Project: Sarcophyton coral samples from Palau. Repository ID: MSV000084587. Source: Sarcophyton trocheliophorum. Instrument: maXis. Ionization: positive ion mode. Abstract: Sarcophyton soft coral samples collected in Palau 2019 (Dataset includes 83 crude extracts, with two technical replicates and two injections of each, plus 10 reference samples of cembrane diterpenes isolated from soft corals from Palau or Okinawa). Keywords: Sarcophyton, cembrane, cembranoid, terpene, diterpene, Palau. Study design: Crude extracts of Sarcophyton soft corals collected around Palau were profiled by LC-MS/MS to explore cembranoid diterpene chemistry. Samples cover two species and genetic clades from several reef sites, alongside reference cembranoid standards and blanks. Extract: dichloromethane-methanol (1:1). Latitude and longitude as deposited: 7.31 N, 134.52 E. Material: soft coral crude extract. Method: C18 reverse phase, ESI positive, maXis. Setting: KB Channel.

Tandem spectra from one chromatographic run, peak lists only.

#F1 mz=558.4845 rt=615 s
strong (>30%): 558.484
weak (<5%): 145.073 166.892 185.112 196.076 201.146 276.216 302.277 303.184 304.189 449.278 540.478 555.435 556.446

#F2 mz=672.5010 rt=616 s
strong (>30%): 352.252 416.253
medium (5-30%): 353.256 417.256 418.254 672.501
weak (<5%): 218.133

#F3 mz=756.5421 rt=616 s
strong (>30%): 756.541
medium (5-30%): 320.139 584.394 644.414 696.520
weak (<5%): 256.119 274.130 302.127 321.140 472.265 585.393 645.417 697.522 753.549

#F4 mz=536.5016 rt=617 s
strong (>30%): 262.238
medium (5-30%): 250.238 263.241 280.252 282.266
weak (<5%): 81.036 94.033 121.073 133.073 245.208 256.249 264.249 281.279 299.296

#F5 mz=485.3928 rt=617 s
strong (>30%): 485.389
medium (5-30%): 137.070 157.075 181.065 207.122 229.049 237.092 404.770

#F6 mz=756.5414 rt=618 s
strong (>30%): 756.541
medium (5-30%): 320.139 471.325 584.392 644.415 696.523 753.543
weak (<5%): 256.118 274.130 302.129 321.139 472.262 697.523 754.548

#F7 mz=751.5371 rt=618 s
strong (>30%): 751.536
medium (5-30%): 495.289 497.304 498.308 749.553
weak (<5%): 184.053 274.130 313.264 320.137 496.297 584.385 644.411 696.521 748.536

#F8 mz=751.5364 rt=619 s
strong (>30%): 751.536
medium (5-30%): 495.287 497.305
weak (<5%): 184.051 313.263 320.139 471.330 496.292 498.309 584.386 644.413 696.522 748.526 749.558

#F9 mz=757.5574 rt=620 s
strong (>30%): 757.559
medium (5-30%): 471.324
weak (<5%): 320.138 339.279 469.308 472.327 473.331 584.393 625.521 644.416 696.517 697.525 754.550 755.574

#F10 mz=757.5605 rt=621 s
strong (>30%): 757.561
medium (5-30%): 471.324 472.330
weak (<5%): 320.139 339.278 469.309 470.312 473.326 625.518 626.522 644.414 696.518 755.587 755.842

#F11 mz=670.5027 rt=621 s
strong (>30%): 670.503
medium (5-30%): 416.252 446.246 558.374 559.380
weak (<5%): 334.113 352.254 417.256 447.248 560.388 629.376 630.371 667.518 668.582

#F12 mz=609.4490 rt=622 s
strong (>30%): 609.449
medium (5-30%): 353.199
weak (<5%): 133.073 161.109 343.217 354.202 355.207 357.232 607.391 607.459 607.531

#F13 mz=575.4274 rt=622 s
strong (>30%): 575.426
medium (5-30%): 463.299 464.301
weak (<5%): 333.156 351.168 352.174 465.303 573.391 573.443 573.505

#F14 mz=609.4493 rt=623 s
strong (>30%): 609.449
medium (5-30%): 353.199 354.204
weak (<5%): 95.054 105.041 133.070 145.075 310.301 343.216 352.385 355.210 606.438 607.425 607.520

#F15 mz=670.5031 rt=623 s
strong (>30%): 670.503
medium (5-30%): 416.254 446.245 558.376 559.376
weak (<5%): 334.118 417.258 417.300 428.238 447.249 560.380 667.512 668.513 668.583

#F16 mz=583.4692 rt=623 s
strong (>30%): 327.218 581.452 583.470
medium (5-30%): 121.073 325.204 328.220 329.234 580.453 581.298
weak (<5%): 282.265 326.206 580.635 581.273 581.644

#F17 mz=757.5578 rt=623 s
strong (>30%): 757.555
medium (5-30%): 320.135 471.323 755.512 755.596
weak (<5%): 149.108 184.051 347.209 375.240 383.355 421.323 645.432 696.517 754.578

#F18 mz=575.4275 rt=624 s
strong (>30%): 575.427
medium (5-30%): 351.169 463.299 464.301
weak (<5%): 282.268 323.186 352.171 465.308 572.460 572.498 572.542 573.406 573.450 573.502

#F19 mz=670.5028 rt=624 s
strong (>30%): 670.503
medium (5-30%): 416.252 446.247 558.375 559.380 667.514 668.517
weak (<5%): 135.092 352.249 417.255 417.304 428.235 447.247 668.585

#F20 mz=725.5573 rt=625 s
strong (>30%): 469.310 725.556
medium (5-30%): 470.315
weak (<5%): 337.264 347.209 471.313 593.507 654.550 685.435 686.446 722.555 722.615 723.496 723.561

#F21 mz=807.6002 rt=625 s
strong (>30%): 807.600
weak (<5%): 184.052 196.054 209.058 343.214 422.201 527.353 572.492 725.557 804.545 804.602 804.893 805.557 805.627

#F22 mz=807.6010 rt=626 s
strong (>30%): 807.599
medium (5-30%): 184.051
weak (<5%): 83.054 371.197 527.351 572.511 725.563 804.093 804.549 804.599 804.677 805.220 805.569 805.629

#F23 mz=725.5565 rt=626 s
strong (>30%): 469.308 725.558
medium (5-30%): 470.313 722.559 723.563
weak (<5%): 104.077 337.259 347.212 349.192 471.317 593.512 594.520 685.437 686.443

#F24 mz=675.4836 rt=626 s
strong (>30%): 673.545 675.483
medium (5-30%): 416.255 417.303 563.355 564.358
weak (<5%): 352.249 381.341 417.258 418.305 451.228 565.369 672.510 672.560

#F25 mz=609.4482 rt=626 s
strong (>30%): 145.078 353.202 607.471
medium (5-30%): 133.075 181.063 211.131 225.150 296.319 297.194 325.197 326.201 353.165 410.300 607.415

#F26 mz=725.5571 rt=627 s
strong (>30%): 469.310 725.556
medium (5-30%): 470.314 722.562
weak (<5%): 104.076 132.075 337.261 471.327 495.262 593.508 594.518 685.438 686.439 723.566

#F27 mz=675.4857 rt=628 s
strong (>30%): 673.541 675.483
medium (5-30%): 416.252 417.305 563.355
weak (<5%): 381.343 418.308 672.541

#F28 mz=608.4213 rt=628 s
strong (>30%): 608.420
medium (5-30%): 353.204
weak (<5%): 121.075 143.063 159.092 161.108 221.100 267.196 326.208 327.221 351.241 605.463 606.426 606.463

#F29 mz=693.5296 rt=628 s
strong (>30%): 693.529
weak (<5%): 317.234 411.265 412.266 651.477 691.510

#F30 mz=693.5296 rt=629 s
strong (>30%): 693.530
weak (<5%): 411.265 412.268 651.481

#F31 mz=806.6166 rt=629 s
strong (>30%): 806.616
weak (<5%): 184.051 496.322 803.545 803.620

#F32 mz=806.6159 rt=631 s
strong (>30%): 806.616
weak (<5%): 184.052 496.321 645.578 738.572 803.587 803.653 804.560 804.625 804.678

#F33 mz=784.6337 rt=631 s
strong (>30%): 276.254 586.555
medium (5-30%): 259.229 277.257 294.268 328.310 329.315 424.373 587.559 588.567 604.565 605.568 766.621 767.628

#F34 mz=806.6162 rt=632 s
strong (>30%): 806.615
medium (5-30%): 499.339 803.587
weak (<5%): 184.051 226.932 482.321 500.337 501.339 738.570 739.572 804.094 804.215 804.600 804.876

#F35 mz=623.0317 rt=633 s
strong (>30%): 540.003 623.032
medium (5-30%): 331.942 393.964 413.972 415.969 455.984 457.981 475.992 477.985 541.007 558.014 619.528 620.529

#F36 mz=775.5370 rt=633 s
strong (>30%): 775.537
medium (5-30%): 267.075 663.415 772.066 772.576 773.071 773.586
weak (<5%): 104.078 184.051 551.283 664.414 717.533 731.503 771.616

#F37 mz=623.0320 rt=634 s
strong (>30%): 477.986 540.003 623.033
medium (5-30%): 331.944 351.950 363.279 393.965 413.969 455.985 475.992 541.010 558.015 619.526 620.530

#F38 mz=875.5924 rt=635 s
strong (>30%): 872.626 873.631 875.592
medium (5-30%): 305.092 323.100 806.619 815.568 816.569
weak (<5%): 104.076 277.093 324.107 362.155 807.617 812.603

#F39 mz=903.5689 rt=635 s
strong (>30%): 538.254 565.244 625.266 626.269 903.569
medium (5-30%): 503.240 537.249 539.261 566.247 581.277 607.255 627.274 885.557 886.561

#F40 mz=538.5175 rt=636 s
strong (>30%): 264.254
medium (5-30%): 252.253 265.258 282.265
weak (<5%): 253.256 256.253 283.271 520.505 536.607

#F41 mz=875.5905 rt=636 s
strong (>30%): 872.623 873.628 875.591
medium (5-30%): 104.077 305.091 323.103 806.615 815.571 816.575
weak (<5%): 259.080 324.107 362.150 379.169 812.608

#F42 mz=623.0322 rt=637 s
strong (>30%): 540.004 623.032
medium (5-30%): 331.943 351.950 393.964 413.967 415.966 455.982 475.987 477.985 541.003 558.014 619.524 620.530

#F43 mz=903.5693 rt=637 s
strong (>30%): 538.255 565.243 625.265 626.268 903.569
medium (5-30%): 503.240 537.247 539.260 566.247 581.276 607.253 624.257 885.559 886.563

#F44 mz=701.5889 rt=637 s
strong (>30%): 97.071 135.089 147.092 161.109 187.127 255.195 311.263 319.174 409.378
medium (5-30%): 175.125 203.158 312.265 402.296 410.379

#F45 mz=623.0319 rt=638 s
strong (>30%): 477.985 540.004 623.031
medium (5-30%): 290.917 331.944 351.949 393.963 413.971 415.969 455.983 475.992 541.010 558.017 620.531

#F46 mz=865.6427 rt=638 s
strong (>30%): 865.643
medium (5-30%): 799.576 862.592 863.603 863.674
weak (<5%): 123.012 344.213 519.362 582.281 583.287 584.291 607.429 848.669 861.589

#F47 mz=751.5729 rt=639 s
strong (>30%): 751.572
weak (<5%): 321.298 347.210 361.264 383.361 392.281 469.309 470.313 748.601 749.503 749.572

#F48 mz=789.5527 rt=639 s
strong (>30%): 789.552
medium (5-30%): 279.074 677.426 729.530 786.057 786.586 787.592
weak (<5%): 235.080 297.083 505.278 617.404 674.465 678.431 730.536

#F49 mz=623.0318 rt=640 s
strong (>30%): 477.984 540.004 623.032
medium (5-30%): 269.921 287.934 331.942 351.952 393.963 413.972 415.965 455.982 475.993 541.005 558.016

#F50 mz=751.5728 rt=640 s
strong (>30%): 751.573
weak (<5%): 347.210 469.311 470.310 709.520

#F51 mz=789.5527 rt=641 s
strong (>30%): 789.552
medium (5-30%): 279.073 297.085 729.530 730.534 786.588 787.594
weak (<5%): 207.083 235.080 280.075 353.151 617.401 618.409 677.424

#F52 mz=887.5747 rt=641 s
strong (>30%): 591.259 592.263 609.269 887.573
medium (5-30%): 531.239 549.246 559.230 593.264 608.262 610.274 869.562 870.561 884.627 885.630

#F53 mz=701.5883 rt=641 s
strong (>30%): 97.069 147.094 149.108 201.144 255.196 311.261 319.178 409.375 631.470
medium (5-30%): 135.091 175.125 203.158 229.178 410.379

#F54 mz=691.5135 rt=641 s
strong (>30%): 689.500 691.514
medium (5-30%): 438.298 577.372 579.382 580.391 630.547
weak (<5%): 128.116 374.298 465.242 467.254 578.373 631.542 688.552

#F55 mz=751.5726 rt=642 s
strong (>30%): 751.573
weak (<5%): 347.211 361.262 469.311 470.314 709.522

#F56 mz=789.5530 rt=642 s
strong (>30%): 789.552
medium (5-30%): 279.072 297.085 729.532 786.590 787.595
weak (<5%): 207.082 235.079 280.079 353.149 617.400 677.420 678.433 730.537

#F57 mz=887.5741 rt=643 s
strong (>30%): 591.259 592.263 609.270
medium (5-30%): 531.236 549.247 559.234 593.270 608.263 610.274 869.559 884.626 885.631 887.575
weak (<5%): 611.281

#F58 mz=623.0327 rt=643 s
strong (>30%): 540.004 623.032
medium (5-30%): 99.015 331.944 351.947 369.229 393.962 413.966 415.965 455.980 475.991 477.988 541.010 558.016

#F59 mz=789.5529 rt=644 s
strong (>30%): 789.552
medium (5-30%): 279.073 297.084 677.424 729.531 730.533 786.589 787.592
weak (<5%): 233.063 251.076 261.061 280.078 353.151 617.403

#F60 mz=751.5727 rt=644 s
strong (>30%): 751.573
weak (<5%): 147.095 161.109 184.053 347.213 361.262 389.294 469.309 597.460 685.541 709.527 748.564 749.516 749.595

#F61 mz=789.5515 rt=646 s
strong (>30%): 789.552
medium (5-30%): 279.073 280.076 297.084 729.532 730.534 786.592 787.599
weak (<5%): 233.065 251.077 261.060 353.151 617.404 677.428

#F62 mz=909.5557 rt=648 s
strong (>30%): 631.252 632.256 909.553
medium (5-30%): 537.222 538.229 555.237 581.215 587.263 613.240 614.249 628.241 629.236 630.235 633.258

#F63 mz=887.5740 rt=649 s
strong (>30%): 591.259 592.263 609.270
medium (5-30%): 531.237 549.248 559.233 593.266 608.263 610.273 869.562 870.567 887.573
weak (<5%): 532.240 611.277

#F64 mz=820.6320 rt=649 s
strong (>30%): 820.632
weak (<5%): 85.067 146.956 165.068 181.026 348.135 635.537 753.553 754.556 759.537 760.532 817.604 818.612

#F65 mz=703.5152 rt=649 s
strong (>30%): 703.514
medium (5-30%): 591.386 592.391
weak (<5%): 276.145 286.131 304.143 322.154 350.149 434.283 435.295 462.281 479.259 480.261 701.552

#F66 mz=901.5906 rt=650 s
strong (>30%): 591.259 592.264 623.287
medium (5-30%): 531.233 559.231 563.265 607.260 622.284 624.284 625.270 626.269 869.563 870.563 901.592

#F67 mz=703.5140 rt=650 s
strong (>30%): 703.514
medium (5-30%): 591.387 592.389
weak (<5%): 286.132 304.141 322.155 350.151 434.283 462.280 479.257 480.262 593.390

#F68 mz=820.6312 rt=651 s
strong (>30%): 820.632
medium (5-30%): 759.536 818.612
weak (<5%): 146.957 181.029 184.052 224.183 348.134 586.521 635.536 636.540 760.540 817.595 817.661

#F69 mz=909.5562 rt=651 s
strong (>30%): 631.253 632.256 909.557
medium (5-30%): 537.226 538.228 555.237 556.238 581.215 587.262 588.266 613.243 614.246 629.228 633.259

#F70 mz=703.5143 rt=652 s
strong (>30%): 703.514
medium (5-30%): 591.387 592.389
weak (<5%): 286.131 304.145 322.154 350.149 434.285 461.248 462.280 479.260 480.263 593.395 701.523

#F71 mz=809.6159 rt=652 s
strong (>30%): 809.615
weak (<5%): 184.052 527.356

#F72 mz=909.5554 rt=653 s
strong (>30%): 631.252 632.255 909.555
medium (5-30%): 537.223 538.230 555.234 556.239 581.217 582.214 587.263 588.265 613.242 614.247 633.263

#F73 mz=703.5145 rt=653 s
strong (>30%): 703.514
medium (5-30%): 591.386 592.389
weak (<5%): 322.153 349.113 416.253 417.256 461.249 479.257 480.261 593.392 701.523

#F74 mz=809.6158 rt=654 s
strong (>30%): 809.616
weak (<5%): 527.354

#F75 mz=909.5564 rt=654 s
strong (>30%): 631.253 632.254 909.554
medium (5-30%): 537.223 538.227 555.235 556.239 581.216 582.220 587.263 588.266 613.241 614.247 633.260

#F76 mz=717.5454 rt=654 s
strong (>30%): 349.189 715.029 717.544
medium (5-30%): 350.193 714.015 714.530 715.532 716.035
weak (<5%): 149.108 369.340 370.344 428.367 573.400

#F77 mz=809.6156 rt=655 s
strong (>30%): 809.615
weak (<5%): 184.054 527.353 528.353 806.606 807.604

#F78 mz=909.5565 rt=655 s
strong (>30%): 631.253 632.257 909.555
medium (5-30%): 537.223 538.229 555.236 556.238 581.217 587.264 588.264 613.243 614.246 633.260
weak (<5%): 582.220

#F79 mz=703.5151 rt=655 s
strong (>30%): 416.253 417.256 703.514
medium (5-30%): 352.250 418.253 591.387 592.391 701.551
weak (<5%): 218.134 353.255 479.263 700.539

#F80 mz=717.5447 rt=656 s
strong (>30%): 349.189 714.526 715.031 717.544
medium (5-30%): 184.052 350.193 369.344 428.369 714.017 715.535 716.037
weak (<5%): 161.108 168.039 573.399

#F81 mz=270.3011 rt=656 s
strong (>30%): 270.301
medium (5-30%): 186.200 187.205 226.236
weak (<5%): 83.051 85.067 95.053 102.098 119.059 173.113 184.186 227.239 254.234 268.248

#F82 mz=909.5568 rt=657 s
strong (>30%): 537.224 631.254 632.256 909.556
medium (5-30%): 538.228 555.236 556.237 581.215 582.220 587.263 588.265 613.242 614.246 633.258

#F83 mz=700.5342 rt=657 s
strong (>30%): 416.254 417.257
medium (5-30%): 352.251 418.253
weak (<5%): 289.166 353.258 591.383 697.553 700.544

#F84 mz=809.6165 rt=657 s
strong (>30%): 809.619
weak (<5%): 119.057 128.115 184.051 224.183 255.195 555.220 583.250 685.459 741.576 806.602 806.671 807.541 807.614

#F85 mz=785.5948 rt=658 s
strong (>30%): 785.595
medium (5-30%): 499.357 783.628
weak (<5%): 124.059 224.108 375.247 497.342 498.351 500.356 501.359 563.471 653.548 770.589 782.597

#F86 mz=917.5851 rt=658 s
strong (>30%): 579.260 639.282 885.558 917.584
medium (5-30%): 503.241 552.272 565.243 580.265 606.249 607.254 608.258 640.286 886.560 887.565

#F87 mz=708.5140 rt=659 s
strong (>30%): 495.264 551.328 552.328 607.392 608.393 663.456 664.457
medium (5-30%): 439.197 496.267 553.336 609.401 665.459 705.524
weak (<5%): 440.199

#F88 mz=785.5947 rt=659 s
strong (>30%): 785.594
medium (5-30%): 124.059 499.356 500.359 783.626
weak (<5%): 125.061 375.241 376.253 497.345 498.342 501.363 563.458 653.573 782.630

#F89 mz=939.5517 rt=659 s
strong (>30%): 601.230 602.233
medium (5-30%): 555.186 556.188 603.230 628.218 629.226 630.227 660.244 661.249 662.248 879.534 880.536 939.550

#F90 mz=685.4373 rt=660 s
strong (>30%): 685.437

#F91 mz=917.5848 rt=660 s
strong (>30%): 579.259 639.281 640.284 885.559 917.583
medium (5-30%): 503.240 521.252 552.271 565.243 580.263 606.249 607.255 608.259 886.561
